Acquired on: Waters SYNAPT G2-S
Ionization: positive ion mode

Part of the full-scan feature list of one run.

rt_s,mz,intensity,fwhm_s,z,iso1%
152,245.0875,9.1e2,16,-,-
152,208.0606,8.6e2,25,-,-
152,162.0757,7.7e2,25,-,-
152,345.2238,6.2e2,36,-,-
152,185.9602,5.8e2,25,-,-
155,439.0460,8.3e3,16,-,-
155,291.1037,7.8e3,16,1,14
155,445.0639,5.0e3,16,-,-
155,441.0468,3.9e3,16,-,-
155,178.0717,3.6e3,16,-,-
155,199.0581,2.8e3,16,-,-
155,814.1602,2.2e3,29,1,67
155,248.9935,2.2e3,21,-,-
155,221.0180,1.9e3,38,-,-
155,296.0812,1.9e3,12,-,-
155,362.0875,1.7e3,16,-,-
155,197.0249,1.3e3,21,-,-
155,386.0441,9.2e2,21,-,-
155,195.9115,8.9e2,29,-,-
155,695.0754,8.8e2,33,-,-
155,167.9168,8.1e2,33,-,-
155,633.1822,7.6e2,16,-,-
155,208.9430,5.6e2,21,-,-
155,131.0632,4.9e2,41,-,-
160,322.0642,5.2e3,17,-,-
160,202.1072,4.4e3,17,-,-
160,191.0844,2.1e3,17,-,-
160,141.9591,4.6e2,16,-,-
164,507.7535,1.5e3,38,-,-
164,508.0008,1.4e3,24,-,-
164,344.0460,1.2e3,17,-,-
168,329.0250,3.9e3,29,-,-
168,181.0096,3.0e3,33,-,-
168,323.0053,2.3e3,21,-,-
168,612.0562,1.9e3,17,-,-
168,460.1272,1.7e3,34,-,-
168,261.9781,1.3e3,17,-,-
168,225.9776,1.3e3,21,-,-
168,381.2126,1.1e3,17,-,-
168,369.0106,8.9e2,21,-,-
